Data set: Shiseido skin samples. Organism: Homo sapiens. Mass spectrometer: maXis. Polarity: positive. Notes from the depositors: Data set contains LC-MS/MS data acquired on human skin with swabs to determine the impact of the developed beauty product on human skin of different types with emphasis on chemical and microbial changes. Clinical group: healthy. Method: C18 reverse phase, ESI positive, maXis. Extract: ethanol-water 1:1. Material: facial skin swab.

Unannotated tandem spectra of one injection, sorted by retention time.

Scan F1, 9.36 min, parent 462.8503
strong (>30%): 226.951 158.965 184.889 236.111 261.125 461.023
medium (5-30%): 322.836 249.150 294.943 188.894 403.828 299.063 414.811 418.975 346.898
weak (<5%): 91.084

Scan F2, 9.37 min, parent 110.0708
strong (>30%): 109.074 110.072

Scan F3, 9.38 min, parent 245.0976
strong (>30%): 216.069 124.088 175.948 165.114
medium (5-30%): 188.093

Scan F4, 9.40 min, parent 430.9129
strong (>30%): 226.951 300.889
medium (5-30%): 322.863 192.897 429.291 298.072 395.009 415.031 387.877 344.751 429.244 265.021 228.813 318.870
weak (<5%): 323.089

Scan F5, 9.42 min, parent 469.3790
strong (>30%): 469.382
medium (5-30%): 287.168 343.000 387.156 282.895 422.798 378.879 380.826 423.778 356.832 467.355 214.167 400.796 320.858 467.409

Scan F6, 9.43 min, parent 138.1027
strong (>30%): 138.101
medium (5-30%): 137.105

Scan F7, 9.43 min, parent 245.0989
strong (>30%): 245.096
medium (5-30%): 80.950 204.080 158.959 198.865 186.885

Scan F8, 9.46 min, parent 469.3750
strong (>30%): 469.377
medium (5-30%): 287.180 424.786 362.824 104.993 330.859 176.062 332.966 327.187 218.939 424.828 420.779 339.288 400.775 330.916
weak (<5%): 136.818 422.783 302.000

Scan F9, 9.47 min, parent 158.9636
strong (>30%): 90.977
medium (5-30%): 158.965

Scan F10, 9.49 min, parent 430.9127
strong (>30%): 226.952 227.954 158.964 90.978 300.887 227.068
medium (5-30%): 322.874 170.959 386.883 107.966 294.934 266.977 415.238 348.325 371.156 301.885 429.243 298.880 229.001 427.429 429.223 278.924 96.921

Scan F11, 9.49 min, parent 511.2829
strong (>30%): 142.940 469.370
medium (5-30%): 160.950 90.977 342.784 509.506 362.829 152.114 394.823 305.187 455.341 262.877 380.834 294.942 144.938 446.804 337.851 469.408 226.945 382.839 269.071 344.818 237.097

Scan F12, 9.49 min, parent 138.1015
strong (>30%): 138.101 80.948

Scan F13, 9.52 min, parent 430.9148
strong (>30%): 226.951 158.961
medium (5-30%): 318.899 90.988 428.351 255.056 263.997 300.883 429.291 362.933 322.865 429.159 240.917 371.010 313.193
weak (<5%): 161.141 356.841 278.930

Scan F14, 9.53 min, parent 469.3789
strong (>30%): 469.377
medium (5-30%): 287.180 322.837 107.966 402.816
weak (<5%): 318.208 302.005 420.834 406.841 423.792 362.832 158.989 422.788 420.726 452.306 330.849 410.863 333.364

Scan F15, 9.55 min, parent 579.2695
strong (>30%): 164.921 308.922
medium (5-30%): 166.917 448.833 226.940 322.871 383.868 446.953 491.155 444.264 506.864 402.791 210.933 516.796 518.773 240.919 466.748 353.131 559.260 311.313 390.839 489.773 539.417 328.854 354.341 328.336 532.645 344.844

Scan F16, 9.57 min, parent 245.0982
strong (>30%): 245.098
medium (5-30%): 175.121 109.063 204.117 162.123 175.972 186.061

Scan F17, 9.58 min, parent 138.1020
strong (>30%): 138.102
medium (5-30%): 138.067 138.022 137.100

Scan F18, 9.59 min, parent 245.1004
strong (>30%): 245.100
medium (5-30%): 176.070 243.132 158.962 124.098

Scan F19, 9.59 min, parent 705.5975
strong (>30%): 705.599
medium (5-30%): 300.877 663.123 702.494 484.780 666.365 304.154 495.682 520.780 648.975 262.888 217.047 664.133 644.671 158.965 573.855 598.757 660.727 619.501 637.969 415.336 661.837 504.736 596.829 195.033 535.475 569.414 701.631

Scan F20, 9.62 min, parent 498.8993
strong (>30%): 226.949 362.926 391.855 269.033 214.067
medium (5-30%): 203.131 298.020 450.842 304.042 431.928 436.868 363.220 386.769 451.821 436.839 300.882 390.851 441.425 454.960

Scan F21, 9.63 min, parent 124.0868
strong (>30%): 124.087
medium (5-30%): 123.092
weak (<5%): 123.963 124.038 124.131 123.118

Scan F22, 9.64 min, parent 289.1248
strong (>30%): 289.126
medium (5-30%): 248.148 270.255 253.185 222.976 287.144 232.134 241.917 223.906 287.109

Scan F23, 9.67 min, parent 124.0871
strong (>30%): 124.087
weak (<5%): 84.056

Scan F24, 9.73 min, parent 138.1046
strong (>30%): 138.102
medium (5-30%): 122.057

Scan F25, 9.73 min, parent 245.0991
strong (>30%): 245.100
medium (5-30%): 90.979 243.169 107.965
weak (<5%): 226.947

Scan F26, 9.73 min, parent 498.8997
strong (>30%): 226.954 324.864 340.881 294.938
medium (5-30%): 90.980 300.885 333.086 322.915 362.990 436.859 158.972 362.955 391.686 150.017 304.668
weak (<5%): 367.071

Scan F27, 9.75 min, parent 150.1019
strong (>30%): 150.101 80.944

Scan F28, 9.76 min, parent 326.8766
strong (>30%): 158.963 90.980 177.139
medium (5-30%): 175.128 190.899 261.147 242.846 159.962 324.326
weak (<5%): 161.157

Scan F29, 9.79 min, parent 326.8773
strong (>30%): 158.964 90.979
medium (5-30%): 238.912 194.991 283.179 158.117

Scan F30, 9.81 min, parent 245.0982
strong (>30%): 245.102 124.084
medium (5-30%): 158.960 107.965 243.143
weak (<5%): 108.080
